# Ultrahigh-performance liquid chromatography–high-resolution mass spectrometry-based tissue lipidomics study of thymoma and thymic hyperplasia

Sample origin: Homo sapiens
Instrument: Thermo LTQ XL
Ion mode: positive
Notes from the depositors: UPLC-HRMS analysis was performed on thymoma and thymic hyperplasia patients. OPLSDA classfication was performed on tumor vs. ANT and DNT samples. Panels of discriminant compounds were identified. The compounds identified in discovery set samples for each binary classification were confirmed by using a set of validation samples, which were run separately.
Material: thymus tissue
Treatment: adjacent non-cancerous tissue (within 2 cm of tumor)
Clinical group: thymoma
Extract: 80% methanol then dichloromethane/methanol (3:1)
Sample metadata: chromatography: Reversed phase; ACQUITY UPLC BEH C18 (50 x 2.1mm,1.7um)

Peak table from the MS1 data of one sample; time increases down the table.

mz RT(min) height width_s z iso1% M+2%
144.065 0.09 7.8e3 10 - - -
121.122 0.13 5.3e4 10 - - -
171.149 0.30 5.4e4 17 - - -
682.360 0.32 3.5e3 19 - - -
457.434 0.37 3.3e3 18 - - -
117.138 0.39 7.2e4 9 - - -
488.392 0.39 4.2e3 11 1 26 -
530.345 0.43 2.5e4 26 - - -
384.346 0.45 5.7e4 13 1 14 -
330.336 0.45 5.2e4 28 - - -
358.367 0.45 4.7e4 18 1 16 -
516.423 0.45 1.6e4 11 - - -
374.361 0.45 1.1e4 21 - - -
388.392 0.45 7.3e3 8 - - -
289.206 0.48 3.3e4 3 - - -
506.178 0.48 9.3e3 5 2 72 -
368.252 0.48 6.9e3 4 - - -
749.513 0.50 4.9e4 5 1 35 -
570.857 0.50 5.2e3 4 - - -
132.076 0.52 6.0e4 5 - - -
358.200 0.52 5.8e4 4 - - -
114.066 0.52 5.7e4 6 - - -
162.149 0.52 5.6e4 5 - - -
476.304 0.52 5.4e4 5 1 16 -
194.138 0.52 3.0e4 4 - - -
192.123 0.52 2.3e4 5 - - -
102.129 0.52 2.0e4 3 - - -
102.130 0.52 1.6e4 4 - - -
564.356 0.52 1.6e4 6 - - -
443.393 0.52 1.1e4 5 - - -
288.217 0.52 6.3e3 10 - - -
172.169 0.52 5.8e3 4 - - -
352.152 0.52 5.8e3 5 - - -
555.336 0.52 4.9e3 4 - - -
102.122 0.52 4.7e3 5 - - -
429.169 0.52 3.8e3 4 - - -
122.081 0.53 7.4e4 6 - - -
305.156 0.53 4.9e4 5 - - -
195.122 0.53 4.0e4 5 - - -
345.271 0.53 3.7e4 4 - - -
520.330 0.53 3.3e4 6 - - -
350.288 0.53 2.3e4 6 - - -
120.101 0.53 2.1e4 6 - - -
212.149 0.53 1.6e4 4 - - -
393.208 0.53 1.6e4 5 - - -
229.154 0.53 1.6e4 5 - - -
198.721 0.53 1.3e4 6 - - -
127.072 0.53 1.2e4 3 - - -
608.381 0.53 1.1e4 5 - - -
127.122 0.53 1.1e4 6 - - -
437.233 0.53 1.1e4 5 - - -
173.078 0.53 1.1e4 4 - - -
294.938 0.53 9.9e3 4 - - -
587.197 0.53 8.3e3 5 - - -
184.112 0.53 7.8e3 4 - - -
481.259 0.53 7.1e3 4 - - -
126.021 0.53 6.6e3 5 - - -
284.206 0.53 5.3e3 5 - - -
166.086 0.55 6.1e4 6 - - -
268.181 0.55 4.2e4 6 - - -
199.990 0.55 4.0e4 6 - - -
275.244 0.55 3.5e4 4 - - -
289.223 0.55 3.1e4 4 - - -
239.149 0.55 2.7e4 7 - - -
302.280 0.55 1.9e4 5 - - -
349.182 0.55 1.7e4 6 - - -
121.039 0.55 1.7e4 5 - - -
242.175 0.55 1.5e4 6 - - -
120.065 0.55 1.4e4 5 - - -
430.911 0.55 1.3e4 5 - - -
212.118 0.55 1.2e4 4 - - -
106.049 0.55 1.2e4 6 - - -
365.155 0.55 1.1e4 5 - - -
409.181 0.55 1.1e4 5 - - -
258.110 0.55 1.1e4 9 - - -
176.102 0.55 1.0e4 6 - - -
254.165 0.55 1.0e4 5 - - -
331.273 0.55 8.5e3 4 - - -
439.152 0.55 8.2e3 4 - - -
182.081 0.55 7.7e3 5 - - -
155.154 0.55 7.5e3 4 - - -
453.206 0.55 7.2e3 5 - - -
219.210 0.55 6.5e3 7 - - -
200.164 0.56 5.2e4 5 - - -
279.204 0.56 4.1e4 5 - - -
236.162 0.56 3.3e4 4 - - -
266.172 0.56 3.0e4 5 - - -
298.259 0.56 2.8e4 3 - - -
273.167 0.56 2.8e4 5 - - -
516.328 0.56 2.7e4 5 - - -
234.206 0.56 2.6e4 5 - - -
541.210 0.56 2.2e4 5 - - -
215.126 0.56 1.6e4 4 - - -
357.346 0.56 1.6e4 5 - - -
278.232 0.56 1.4e4 5 - - -
212.165 0.56 1.2e4 5 - - -
288.253 0.56 1.2e4 6 - - -
490.283 0.56 1.0e4 5 - - -
277.104 0.56 8.8e3 6 - - -
133.097 0.56 8.4e3 7 - - -
